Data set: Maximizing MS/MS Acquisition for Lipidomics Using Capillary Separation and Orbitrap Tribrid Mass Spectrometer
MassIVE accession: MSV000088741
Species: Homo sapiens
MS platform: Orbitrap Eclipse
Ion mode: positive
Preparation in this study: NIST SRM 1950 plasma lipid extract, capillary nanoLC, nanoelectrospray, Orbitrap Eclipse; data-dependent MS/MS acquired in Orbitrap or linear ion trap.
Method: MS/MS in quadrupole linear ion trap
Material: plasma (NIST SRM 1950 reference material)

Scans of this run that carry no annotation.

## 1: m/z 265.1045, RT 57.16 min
56.9930 [848]  58.9430 [440]  68.9780 [449]  95.1030 [1000]  109.0180 [706]  110.9591 [502]  123.0330 [698]  130.9541 [428]  137.0871 [639]  159.0581 [542]
162.9601 [591]  177.1190 [936]  179.0571 [488]  188.9650 [446]  204.9330 [613]  209.0400 [774]  229.2520 [481]  247.2270 [634]

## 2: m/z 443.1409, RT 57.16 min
56.9660 [58]  71.0151 [97]  81.0660 [12]  96.9970 [16]  121.0940 [40]  139.0840 [116]  149.0150 [28]  157.0860 [13]  166.9900 [26]  185.0690 [242]
202.2320 [12]  203.1781 [1000]  221.2341 [24]  222.1000 [27]  238.9720 [27]  239.9550 [48]  299.9790 [15]  315.1530 [26]

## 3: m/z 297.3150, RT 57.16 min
54.9040 [217]  56.9750 [191]  68.9481 [139]  71.0730 [104]  72.9440 [229]  81.0190 [103]  83.0410 [68]  85.0860 [61]  91.0911 [187]  93.0501 [56]
97.0990 [116]  225.0780 [344]  226.0620 [153]  226.9760 [1000]  228.8400 [115]  229.2350 [90]  281.0401 [90]  282.9830 [129]

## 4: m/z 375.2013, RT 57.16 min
72.9890 [210]  91.0080 [839]  92.0640 [149]  93.1131 [317]  95.0651 [169]  98.9450 [1000]  115.1560 [245]  122.9891 [183]  129.0380 [178]  247.1830 [141]
261.0560 [166]  287.2941 [325]  288.8971 [240]  289.3260 [212]  294.1160 [172]  300.9041 [196]  339.3311 [226]  358.9300 [175]

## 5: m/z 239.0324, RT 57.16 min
54.9710 [70]  56.9770 [162]  68.9120 [62]  72.9970 [524]  80.9170 [108]  89.0070 [277]  91.0181 [596]  95.1070 [142]  97.0411 [65]  105.0930 [268]
109.1470 [101]  123.0191 [138]  133.0320 [121]  149.0750 [101]  163.0240 [114]  169.0930 [62]  183.1890 [75]  221.0650 [1000]

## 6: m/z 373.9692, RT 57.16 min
72.9870 [386]  74.0000 [291]  91.0280 [1000]  92.0770 [184]  213.1381 [353]  224.9741 [215]  239.7590 [234]  250.8760 [449]  272.1060 [196]  285.8910 [181]
286.9250 [311]  288.0720 [674]  302.3351 [169]  339.1051 [164]  345.7900 [162]  356.2040 [327]  357.1320 [326]  358.3040 [340]

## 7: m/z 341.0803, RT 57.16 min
54.9080 [139]  56.9211 [25]  71.0450 [41]  72.9280 [954]  74.9100 [34]  81.0341 [39]  85.0120 [21]  91.0611 [1000]  99.0100 [807]  99.9060 [37]
109.0270 [21]  210.1480 [27]  211.0030 [19]  217.8950 [20]  224.9950 [22]  245.0260 [20]  269.0460 [34]  325.0960 [394]

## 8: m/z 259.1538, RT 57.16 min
54.9850 [592]  69.0970 [667]  71.0141 [691]  99.0521 [634]  100.9510 [918]  110.9230 [572]  128.9730 [1000]  133.0451 [624]  149.0831 [460]  158.9150 [759]
167.0501 [440]  171.0310 [545]  175.0720 [927]  177.1080 [475]  203.0950 [460]  213.0631 [506]  216.8640 [880]  241.0610 [466]

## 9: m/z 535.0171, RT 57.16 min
72.9620 [332]  90.9450 [240]  151.0180 [307]  167.0710 [309]  221.0531 [432]  222.0220 [275]  223.1780 [290]  225.1280 [535]  226.1511 [264]  227.0230 [601]
239.0950 [1000]  240.0481 [309]  241.0190 [485]  299.1640 [344]  299.9221 [200]  301.0880 [393]  357.0891 [207]  471.1680 [223]

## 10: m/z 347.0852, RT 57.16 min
71.1040 [320]  85.0030 [443]  88.9091 [462]  94.9840 [262]  99.0171 [398]  129.1050 [327]  149.0660 [554]  165.1180 [297]  181.0211 [263]  200.9240 [260]
223.9931 [894]  228.8930 [347]  231.1491 [395]  247.0451 [303]  287.1040 [589]  300.8860 [318]  301.3040 [340]  329.2271 [1000]

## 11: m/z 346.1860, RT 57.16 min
86.9640 [204]  99.0111 [1000]  102.0850 [301]  108.0930 [166]  109.0370 [175]  113.0890 [174]  123.1490 [261]  130.1480 [184]  140.1650 [197]  146.9960 [191]
157.0900 [285]  163.0211 [211]  206.1310 [253]  217.0571 [199]  228.8061 [190]  244.0121 [208]  249.1441 [196]  268.9480 [288]

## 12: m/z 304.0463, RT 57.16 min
54.8951 [98]  69.0160 [483]  70.9020 [43]  99.0470 [171]  111.0871 [1000]  111.8690 [58]  113.0260 [128]  141.9960 [50]  142.9200 [59]  159.9091 [97]
160.8571 [43]  199.0870 [89]  215.2100 [56]  223.1991 [51]  244.0041 [59]  257.8840 [50]  258.2471 [62]  275.9430 [47]

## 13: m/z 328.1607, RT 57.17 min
71.0370 [34]  72.9900 [45]  85.0810 [37]  91.0341 [75]  99.0161 [180]  111.1150 [46]  152.9230 [63]  154.0530 [54]  185.0180 [25]  216.0000 [49]
221.0800 [781]  225.0450 [286]  226.8840 [85]  229.2551 [25]  233.0651 [61]  234.0980 [45]  238.9890 [1000]  252.0541 [39]

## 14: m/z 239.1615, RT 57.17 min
56.9610 [128]  69.0341 [77]  71.0261 [87]  72.9770 [546]  83.0670 [84]  85.1020 [70]  88.9891 [227]  91.0070 [530]  95.0810 [148]  105.0161 [279]
109.0560 [86]  119.0700 [79]  123.0610 [166]  132.9310 [94]  150.8980 [78]  183.0380 [84]  216.0981 [77]  221.1210 [1000]

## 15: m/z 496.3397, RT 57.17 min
104.1060 [518]  123.1410 [16]  138.0090 [20]  177.1170 [46]  184.1440 [1000]  184.9160 [17]  229.1230 [18]  253.7511 [15]  258.2700 [23]  297.8620 [17]
312.9660 [36]  317.8990 [26]  335.0060 [35]  376.2710 [17]  380.6640 [16]  443.4321 [16]  452.3320 [16]  478.2140 [91]

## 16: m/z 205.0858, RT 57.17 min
54.9870 [240]  84.0460 [178]  84.9120 [219]  86.0251 [1000]  97.0581 [275]  100.8570 [287]  101.9471 [346]  119.8341 [272]  120.8830 [220]  123.9161 [200]
133.0120 [282]  133.9580 [187]  135.0720 [322]  139.9950 [201]  149.0201 [531]  149.9740 [738]  160.0130 [351]  177.8650 [249]

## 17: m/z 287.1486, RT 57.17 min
54.9310 [220]  62.9330 [223]  68.9390 [338]  83.0200 [208]  99.0430 [825]  109.1501 [218]  111.1400 [467]  160.8250 [299]  161.9330 [1000]  162.9400 [220]
172.0180 [213]  174.0331 [298]  189.9240 [256]  218.0251 [689]  229.0041 [204]  245.1340 [210]  245.8940 [168]  269.0930 [211]

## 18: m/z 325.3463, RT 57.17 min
55.0220 [158]  56.9660 [1000]  68.9480 [634]  71.0271 [496]  83.0520 [538]  85.0410 [307]  97.0921 [366]  109.0960 [164]  110.9861 [363]  157.1970 [201]
163.1500 [185]  197.0551 [167]  224.9791 [158]  251.1610 [249]  265.2721 [171]  288.9830 [149]  297.1261 [188]  307.2110 [237]

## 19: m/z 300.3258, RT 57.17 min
56.9951 [1000]  68.9831 [180]  71.0401 [303]  83.0230 [315]  84.0850 [157]  85.0200 [267]  88.9940 [154]  101.1161 [171]  102.0980 [216]  123.1240 [224]
139.1730 [158]  150.9000 [134]  200.0291 [125]  239.8080 [177]  281.9010 [504]  282.3461 [270]  283.2841 [157]  283.7980 [158]

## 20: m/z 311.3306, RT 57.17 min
56.9520 [113]  68.9740 [64]  71.0340 [33]  72.9621 [156]  83.0610 [40]  85.0600 [41]  91.0311 [184]  95.0971 [25]  97.0471 [24]  111.1370 [25]
123.0940 [18]  207.1460 [30]  221.0930 [734]  225.0800 [372]  227.0391 [61]  238.1610 [17]  239.0760 [1000]  240.1590 [21]

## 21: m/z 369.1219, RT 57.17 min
56.9600 [226]  71.0870 [217]  73.0230 [748]  74.0000 [206]  91.0840 [758]  91.9830 [199]  101.0451 [408]  111.0191 [655]  111.9270 [309]  129.0480 [701]
130.0670 [288]  147.0240 [464]  285.1350 [379]  286.0560 [1000]  300.1430 [286]  301.0080 [197]  302.0150 [286]  356.0251 [559]

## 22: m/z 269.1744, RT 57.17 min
54.9201 [330]  56.9040 [91]  69.0461 [44]  70.9310 [23]  81.0480 [46]  83.0880 [55]  85.0610 [37]  95.0910 [32]  97.0841 [52]  98.9741 [1000]
123.1341 [26]  125.0591 [18]  136.9770 [17]  139.0510 [19]  149.1151 [14]  209.1521 [22]  251.1431 [20]  252.1120 [12]

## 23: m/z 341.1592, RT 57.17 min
54.9890 [176]  56.9750 [200]  73.0020 [660]  73.9741 [152]  74.9991 [224]  91.0490 [659]  93.0410 [243]  98.9571 [168]  100.0560 [124]  105.0370 [780]
115.1400 [121]  123.1580 [166]  163.0220 [1000]  202.0901 [153]  254.9490 [141]  282.9881 [167]  325.1951 [287]  326.9931 [423]

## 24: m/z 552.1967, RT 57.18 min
149.0750 [347]  166.9800 [236]  221.1431 [645]  222.0650 [238]  223.1091 [439]  224.9100 [613]  225.8970 [193]  226.9600 [414]  238.9930 [1000]  240.0360 [329]
241.0930 [805]  295.1000 [223]  297.1520 [308]  299.0201 [273]  301.0840 [411]  355.1270 [134]  369.1530 [137]  371.0500 [524]

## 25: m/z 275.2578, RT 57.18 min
57.0241 [495]  70.9240 [470]  81.0750 [245]  84.9650 [253]  95.0070 [310]  96.9880 [223]  104.9100 [482]  106.9971 [380]  109.0310 [328]  121.1040 [486]
123.1310 [433]  134.9820 [428]  146.9470 [191]  149.0301 [304]  197.1621 [374]  219.0751 [198]  257.1930 [1000]  258.0101 [273]

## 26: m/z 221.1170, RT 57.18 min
72.9701 [312]  73.9621 [192]  86.0710 [51]  87.0900 [68]  90.9741 [1000]  91.9830 [567]  93.1031 [38]  104.9891 [34]  106.1310 [43]  123.0200 [25]
134.1160 [33]  138.0880 [28]  140.0540 [89]  161.9811 [45]  166.0801 [40]  179.9111 [33]  204.0350 [71]  207.8510 [25]

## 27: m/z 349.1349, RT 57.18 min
56.9350 [339]  99.0810 [203]  111.0850 [120]  112.8911 [139]  119.1020 [181]  121.1271 [144]  137.0260 [73]  146.9270 [1000]  149.0390 [413]  190.0010 [78]
197.0550 [78]  210.8511 [77]  213.0751 [106]  229.0340 [376]  229.8621 [110]  270.7680 [76]  279.1780 [73]  307.1960 [100]

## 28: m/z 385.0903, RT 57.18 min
56.9720 [109]  71.0280 [158]  72.9931 [128]  90.9190 [134]  110.9600 [604]  129.0240 [1000]  146.9780 [464]  148.9400 [95]  166.8880 [101]  224.1550 [144]
225.0950 [188]  226.9540 [106]  228.0720 [97]  246.9260 [151]  284.9641 [208]  299.6841 [94]  302.2411 [145]  355.1110 [237]

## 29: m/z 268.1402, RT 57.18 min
57.0630 [626]  58.9740 [331]  86.0350 [258]  89.0881 [247]  98.0641 [208]  159.1030 [175]  165.9550 [184]  168.8960 [181]  193.0440 [223]  196.8460 [363]
205.9530 [402]  211.0410 [1000]  222.0530 [249]  223.0301 [231]  233.0710 [176]  242.1511 [186]  250.2660 [290]  251.1991 [379]

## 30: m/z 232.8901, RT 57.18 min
56.9920 [448]  58.9020 [195]  117.1300 [239]  132.9231 [187]  145.0340 [519]  150.9910 [265]  159.0420 [326]  160.9341 [398]  162.9160 [1000]  172.9990 [225]
176.8240 [242]  178.8830 [212]  190.9621 [205]  194.7960 [189]  205.0430 [196]  215.0740 [451]  216.9430 [377]  219.0020 [916]

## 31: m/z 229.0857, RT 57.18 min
54.9410 [77]  56.9691 [26]  69.0360 [156]  72.9860 [28]  83.0400 [43]  88.0171 [47]  95.0370 [45]  100.0540 [1000]  100.9890 [21]  108.0810 [53]
108.9890 [36]  114.1010 [87]  115.0640 [79]  119.1621 [23]  122.9880 [25]  142.1121 [23]  151.0780 [40]  158.9820 [32]

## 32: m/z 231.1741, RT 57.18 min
55.0130 [562]  56.9920 [865]  69.0480 [449]  95.0210 [463]  96.9020 [515]  101.0300 [813]  105.1440 [968]  107.0160 [408]  109.0530 [544]  119.0650 [408]
123.1020 [409]  146.9351 [1000]  156.9590 [482]  161.1180 [448]  170.0791 [402]  170.8751 [417]  203.0520 [921]  213.1471 [745]

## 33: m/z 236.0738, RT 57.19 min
57.0551 [758]  58.0121 [369]  58.9961 [162]  77.0090 [148]  82.9820 [59]  95.0650 [542]  102.1030 [84]  104.1240 [164]  105.0630 [174]  113.0840 [62]
121.0030 [68]  133.0380 [101]  135.0190 [77]  141.0580 [606]  159.1930 [83]  179.0661 [204]  180.0611 [549]  218.9740 [1000]

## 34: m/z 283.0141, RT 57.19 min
54.8951 [114]  56.9730 [23]  88.0640 [375]  142.0320 [1000]  211.0580 [18]  268.8990 [15]

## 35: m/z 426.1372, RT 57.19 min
58.9270 [47]  101.0970 [166]  128.1281 [40]  182.1020 [48]  210.1460 [71]  229.0640 [1000]  251.0231 [39]  268.2240 [38]  270.9810 [652]  289.0330 [122]
326.0230 [52]  330.0171 [92]  332.0560 [38]  342.9330 [38]  348.9741 [152]  354.0990 [42]  355.8531 [61]  365.1570 [38]

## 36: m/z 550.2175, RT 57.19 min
221.0020 [801]  222.0010 [298]  223.0710 [439]  224.8950 [399]  225.9441 [541]  227.0930 [326]  228.0810 [469]  239.0840 [741]  239.8450 [633]  240.2250 [396]
241.0410 [1000]  297.0870 [447]  298.2491 [279]  300.1400 [362]  301.0691 [324]  302.0171 [240]  370.0370 [265]  372.0360 [531]

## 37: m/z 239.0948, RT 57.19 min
57.0150 [342]  73.0230 [610]  82.9571 [137]  88.9811 [238]  91.0511 [729]  92.0121 [307]  97.0081 [145]  98.9851 [165]  117.0570 [179]  123.9730 [168]
126.0421 [132]  140.8690 [148]  158.0310 [406]  163.0000 [185]  180.2240 [181]  212.0011 [127]  216.9470 [375]  222.1090 [1000]

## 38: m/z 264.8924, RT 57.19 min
57.0100 [670]  68.9810 [351]  95.0210 [315]  108.9991 [459]  123.1441 [573]  130.9900 [310]  149.0101 [399]  162.9861 [669]  163.9690 [760]  170.0531 [312]
173.0811 [495]  177.0190 [1000]  181.1461 [430]  197.9240 [652]  219.0041 [517]  229.2300 [323]  247.1951 [453]  259.9640 [315]

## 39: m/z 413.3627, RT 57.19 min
57.0590 [1000]  71.0160 [593]  84.9180 [613]  86.0251 [225]  100.9541 [621]  111.0681 [689]  115.0080 [225]  123.1480 [318]  141.0050 [278]  171.0430 [313]
189.0120 [649]  212.0131 [206]  269.1360 [263]  301.0780 [738]  327.2140 [288]  328.6660 [203]  328.9870 [226]  334.3050 [183]

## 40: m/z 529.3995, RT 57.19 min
103.9990 [813]  110.1220 [66]  184.1250 [1000]  187.2390 [58]  239.1811 [45]  277.0611 [54]  314.9820 [61]  321.0370 [67]  340.1460 [47]  369.0510 [75]
370.2991 [80]  390.1060 [58]  391.9490 [76]  431.0741 [92]  484.1340 [49]  510.9770 [54]  511.3741 [315]  529.3970 [479]

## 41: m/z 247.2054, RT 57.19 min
57.0011 [126]  84.0150 [74]  85.9791 [85]  105.0051 [83]  115.1470 [106]  116.0891 [78]  119.0581 [137]  133.0551 [84]  140.0250 [272]  161.1230 [102]
162.0821 [156]  162.9180 [253]  174.9641 [116]  189.0600 [72]  218.8880 [203]  219.2270 [126]  223.9850 [1000]  229.1630 [219]

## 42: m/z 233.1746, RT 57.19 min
56.9650 [730]  59.0250 [562]  69.0201 [221]  84.9260 [401]  105.0640 [192]  121.0391 [233]  144.9980 [528]  159.1650 [318]  160.9730 [337]  162.8501 [827]
168.0690 [223]  172.9580 [219]  176.9400 [678]  187.0740 [226]  194.7700 [278]  214.8551 [214]  217.0340 [464]  219.0240 [1000]

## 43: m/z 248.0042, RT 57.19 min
57.0690 [388]  59.0100 [418]  68.9590 [119]  86.0580 [290]  105.0250 [118]  108.9051 [191]  118.0690 [626]  121.0180 [260]  123.0350 [143]  133.0560 [260]
135.1320 [173]  137.0261 [208]  148.9950 [143]  160.0470 [136]  161.0551 [1000]  165.0211 [122]  188.8951 [120]  193.1830 [977]

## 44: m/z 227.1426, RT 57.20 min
54.9930 [1000]  56.9540 [23]  69.0290 [22]  70.9940 [17]  73.0460 [182]  79.0550 [12]  81.0140 [20]  83.0871 [500]  84.8970 [54]  93.0181 [12]
95.0400 [39]  99.1040 [13]  100.0421 [14]  107.1270 [19]  121.1000 [24]  123.0790 [16]  125.0660 [14]  209.2140 [27]

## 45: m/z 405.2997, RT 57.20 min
56.9480 [880]  71.0930 [1000]  73.0480 [290]  84.9481 [282]  99.1071 [286]  149.1621 [624]  149.9830 [346]  222.9370 [521]  225.0500 [628]  225.9250 [472]
226.9991 [759]  227.9851 [506]  240.0821 [522]  241.2430 [544]  242.0150 [359]  297.9411 [960]  298.2980 [311]  301.8921 [517]

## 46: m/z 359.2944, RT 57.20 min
73.0330 [59]  80.9411 [37]  84.8890 [16]  91.0500 [72]  97.0100 [26]  99.0680 [1000]  100.0770 [442]  109.1101 [14]  177.0190 [39]  207.1171 [21]
225.1980 [26]  225.9910 [38]  269.0451 [22]  270.0440 [206]  287.8541 [14]  288.8801 [22]  325.0150 [20]  341.0730 [61]

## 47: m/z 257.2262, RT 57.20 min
54.9070 [242]  57.0460 [1000]  69.0670 [239]  70.8770 [258]  88.9570 [223]  95.1170 [452]  97.0520 [231]  99.0210 [215]  110.9321 [202]  123.1571 [320]
133.1090 [320]  135.0980 [217]  142.1280 [717]  158.8380 [256]  211.0350 [269]  213.2521 [238]  229.1691 [286]  239.0691 [224]

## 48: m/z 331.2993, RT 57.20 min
81.0210 [55]  83.0350 [37]  91.0971 [86]  91.9730 [57]  98.9751 [1000]  107.0571 [48]  108.0890 [47]  123.1191 [43]  128.9851 [35]  137.0170 [43]
148.9281 [55]  176.8271 [62]  201.0820 [37]  228.8871 [311]  270.8500 [189]  271.1681 [149]  285.2320 [40]  313.3361 [97]

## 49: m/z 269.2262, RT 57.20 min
54.9411 [330]  57.0141 [82]  71.0250 [46]  81.0220 [38]  83.0690 [58]  85.0220 [34]  95.0240 [25]  97.0561 [36]  98.9970 [1000]  109.0660 [20]
125.0780 [20]  142.0720 [21]  164.9360 [18]  186.9820 [25]  209.1530 [21]  212.0140 [17]  213.0590 [23]  241.0151 [35]

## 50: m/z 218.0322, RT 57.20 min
76.9810 [188]  80.9841 [19]  95.0571 [1000]  105.0920 [176]  107.0090 [20]  119.0570 [25]  121.0831 [33]  135.1140 [17]  141.0110 [342]  145.0271 [37]
149.0510 [15]  159.0880 [32]  161.0350 [49]  163.0470 [22]  173.0710 [19]  177.0630 [28]  201.0840 [25]  203.1100 [41]

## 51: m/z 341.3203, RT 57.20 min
54.9211 [166]  56.8900 [59]  69.0330 [46]  71.0371 [57]  73.0120 [786]  74.8930 [42]  80.9650 [62]  91.0700 [762]  98.9370 [1000]  111.0541 [36]
145.0661 [38]  149.1681 [42]  163.2031 [39]  184.9811 [39]  225.0630 [39]  271.2620 [54]  299.3281 [36]  325.0500 [353]

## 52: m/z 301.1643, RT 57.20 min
56.9750 [578]  68.9440 [349]  81.0671 [382]  82.9881 [410]  94.9620 [327]  98.8871 [371]  162.9330 [303]  173.1410 [275]  199.1870 [325]  213.0141 [359]
214.8531 [422]  215.2011 [516]  216.0451 [300]  227.2251 [277]  241.9740 [1000]  255.0310 [482]  260.0340 [305]  282.9821 [371]

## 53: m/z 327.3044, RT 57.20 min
56.9620 [105]  67.0021 [52]  71.0451 [52]  85.0140 [60]  95.0740 [105]  98.9650 [1000]  113.0441 [41]  120.9931 [46]  152.0630 [75]  152.9580 [256]
174.8761 [116]  215.0440 [86]  228.2120 [35]  228.8780 [60]  229.2440 [71]  233.0190 [265]  251.0460 [166]  309.0880 [44]

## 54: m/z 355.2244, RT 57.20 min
57.0430 [58]  66.9761 [11]  71.0291 [14]  72.9370 [713]  74.9810 [41]  85.0580 [18]  88.0081 [18]  91.0001 [604]  109.0511 [13]  112.9440 [16]
149.0370 [20]  199.0820 [11]  249.1900 [17]  255.1001 [18]  268.9310 [137]  285.0110 [1000]  287.1461 [10]  337.1830 [31]

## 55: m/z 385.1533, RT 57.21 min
72.9300 [179]  91.0970 [234]  148.9960 [183]  161.9610 [260]  166.9720 [403]  173.9420 [166]  217.9650 [194]  220.9700 [271]  223.0821 [360]  224.9690 [631]
226.1040 [278]  226.9690 [1000]  228.9561 [228]  239.0520 [208]  241.0770 [402]  246.0620 [435]  299.0030 [179]  301.0370 [203]

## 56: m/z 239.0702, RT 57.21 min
42.9790 [78]  57.0040 [192]  58.9691 [107]  69.0951 [67]  72.9750 [517]  81.0540 [75]  83.0380 [98]  89.0130 [296]  91.0331 [539]  95.1020 [143]
97.0230 [94]  105.0861 [295]  123.0630 [116]  133.0050 [129]  137.0241 [84]  151.0990 [95]  216.0680 [78]  221.1220 [1000]

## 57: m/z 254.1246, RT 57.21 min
57.0071 [412]  86.8760 [133]  93.0450 [150]  95.1090 [1000]  95.9770 [170]  99.0241 [200]  109.0700 [160]  125.0801 [202]  133.0290 [241]  152.0141 [190]
154.0430 [211]  161.1180 [321]  166.0991 [136]  194.0250 [160]  197.0540 [257]  198.1151 [255]  209.8701 [254]  230.0431 [216]

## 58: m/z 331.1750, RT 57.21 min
54.9350 [67]  69.0270 [37]  80.9420 [55]  91.0330 [99]  91.8961 [57]  98.9761 [1000]  116.9530 [66]  148.9371 [46]  149.9071 [46]  174.9391 [67]
176.8321 [59]  193.0560 [37]  221.1400 [38]  228.9780 [325]  241.0570 [42]  249.0361 [45]  270.9791 [259]  288.9641 [41]

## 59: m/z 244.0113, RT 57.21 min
57.0050 [181]  70.9551 [131]  86.1040 [283]  94.9570 [172]  109.0571 [149]  114.8830 [140]  118.9940 [122]  121.1460 [116]  140.0560 [479]  145.0820 [166]
149.0931 [153]  161.8370 [136]  162.9400 [356]  172.9910 [179]  177.0410 [145]  219.0740 [231]  223.9590 [1000]  229.0120 [184]

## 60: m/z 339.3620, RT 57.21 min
54.9320 [105]  57.0600 [1000]  58.9730 [161]  69.0121 [200]  71.0290 [290]  83.0390 [290]  97.1100 [399]  99.0500 [118]  100.9411 [189]  109.0290 [215]
111.0260 [162]  154.8861 [141]  179.1640 [104]  211.9670 [104]  215.1790 [112]  233.2350 [109]  244.1140 [113]  321.1750 [184]

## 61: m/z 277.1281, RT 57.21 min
56.9720 [231]  99.1130 [86]  119.1570 [75]  133.1040 [84]  136.9520 [76]  139.1060 [67]  147.1840 [56]  156.9500 [382]  159.1730 [278]  162.9741 [89]
164.9890 [98]  171.0020 [55]  179.0331 [110]  183.0751 [163]  201.0181 [86]  217.0910 [70]  221.1290 [347]  235.1120 [1000]

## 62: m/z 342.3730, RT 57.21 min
54.9611 [130]  56.9531 [1000]  70.0290 [273]  71.0070 [228]  73.0560 [579]  74.0070 [183]  83.1030 [248]  91.0420 [193]  99.0840 [932]  99.9550 [235]
101.9901 [111]  128.9610 [141]  181.1321 [107]  300.1581 [101]  306.1300 [101]  324.2341 [136]  324.8760 [130]  326.0240 [298]

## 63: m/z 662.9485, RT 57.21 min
244.8920 [262]  364.0770 [147]  415.2851 [152]  427.7050 [239]  441.5370 [151]  466.1650 [178]  470.0570 [297]  485.1480 [159]  496.9311 [493]  511.8130 [239]
537.2850 [182]  538.9890 [1000]  544.6321 [166]  579.0811 [150]  585.5970 [251]  617.1570 [179]  620.8340 [310]  628.5190 [155]

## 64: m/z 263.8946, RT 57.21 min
101.0280 [207]  109.0411 [210]  140.0660 [232]  143.9430 [121]  159.8890 [242]  161.9241 [648]  164.0460 [183]  179.1450 [189]  189.8030 [140]  197.0080 [200]
203.9420 [396]  216.1220 [216]  218.0020 [1000]  219.0141 [128]  221.9100 [981]  235.7501 [146]  245.8620 [179]  246.2510 [222]

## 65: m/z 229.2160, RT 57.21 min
54.9050 [202]  56.9930 [73]  67.0910 [87]  69.0250 [414]  83.0471 [76]  88.0141 [128]  95.0700 [135]  100.0650 [1000]  105.0570 [86]  108.0150 [252]
111.0930 [73]  114.1080 [171]  114.9830 [134]  150.9030 [163]  173.0871 [77]  183.0020 [76]  201.0660 [70]  210.9610 [66]

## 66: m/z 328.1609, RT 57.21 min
84.9821 [23]  98.9201 [1000]  119.0480 [20]  156.9570 [42]  175.0400 [27]  176.9761 [33]  217.0901 [23]  222.0360 [109]  225.0191 [27]  226.1820 [42]
238.8740 [23]  239.2280 [43]  240.0710 [107]  252.9041 [24]  269.0600 [18]  270.0041 [19]  283.2220 [33]  287.1911 [33]

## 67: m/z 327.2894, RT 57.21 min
57.0240 [113]  58.9721 [53]  66.9621 [78]  71.0400 [75]  95.0371 [51]  99.0161 [1000]  109.0740 [50]  137.0830 [56]  152.1190 [55]  153.1051 [247]
162.9841 [37]  171.1850 [38]  174.9540 [162]  228.0901 [104]  229.0650 [99]  233.0950 [343]  251.0630 [161]  309.0771 [51]

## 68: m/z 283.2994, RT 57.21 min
54.9580 [146]  56.0080 [86]  57.0010 [62]  74.0660 [17]  88.0700 [589]  89.1160 [197]  126.0881 [21]  142.0740 [1000]  143.0210 [766]  195.8271 [16]
197.9850 [16]  211.8760 [15]  212.2070 [20]  227.1510 [20]  240.1940 [15]  256.0081 [19]  266.0110 [18]  270.0620 [24]

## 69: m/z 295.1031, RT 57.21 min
54.9860 [287]  56.9540 [326]  72.9560 [262]  88.0590 [216]  91.0940 [301]  92.0440 [147]  93.1081 [163]  99.0900 [838]  162.9881 [150]  182.1131 [196]
226.0421 [471]  227.0280 [636]  228.0150 [1000]  229.9080 [234]  267.9730 [180]  280.0131 [157]  282.1341 [146]  284.1181 [422]

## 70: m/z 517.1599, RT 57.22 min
167.0960 [139]  194.9170 [83]  221.0700 [1000]  225.0070 [443]  227.0170 [238]  233.1561 [71]  238.9520 [826]  285.9800 [84]  295.1530 [208]  299.1120 [98]
301.1681 [75]  313.1910 [67]  355.0230 [180]  358.9860 [226]  441.0791 [62]  445.3151 [62]  494.7380 [85]  517.1640 [930]

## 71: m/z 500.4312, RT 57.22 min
71.9881 [81]  74.0540 [1000]  113.0251 [65]  123.1120 [63]  146.8790 [79]  166.9030 [83]  185.0211 [150]  197.1511 [89]  203.1531 [313]  277.9330 [124]
278.3021 [66]  354.2570 [87]  367.7200 [88]  368.9960 [123]  419.2210 [72]  426.6801 [107]  441.3551 [185]  481.8990 [156]

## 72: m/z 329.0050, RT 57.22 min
91.0800 [1000]  95.0450 [76]  98.9771 [677]  128.9430 [83]  137.0370 [80]  148.8440 [370]  167.0890 [60]  176.1791 [56]  205.0051 [60]  215.1170 [57]
222.9770 [302]  224.7680 [65]  228.1270 [57]  239.0800 [57]  240.9851 [429]  243.8340 [64]  261.7180 [58]  295.1970 [74]

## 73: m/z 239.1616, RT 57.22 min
56.9621 [155]  68.9850 [122]  73.0410 [248]  91.0440 [424]  92.0611 [126]  95.0560 [186]  99.0120 [182]  103.0600 [97]  106.0520 [198]  116.9361 [125]
142.0531 [98]  154.0571 [188]  155.0481 [102]  158.1600 [280]  184.0040 [185]  211.1530 [116]  216.9331 [246]  222.0510 [1000]

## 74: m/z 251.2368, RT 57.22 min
56.9940 [149]  58.9070 [1000]  95.1141 [108]  99.0151 [201]  104.9921 [27]  109.0720 [24]  120.0970 [104]  121.0750 [21]  123.0240 [40]  136.9860 [40]
149.0231 [263]  153.0900 [102]  172.9281 [21]  191.2330 [39]  195.0441 [28]  223.2030 [41]  232.8620 [68]  233.2580 [90]
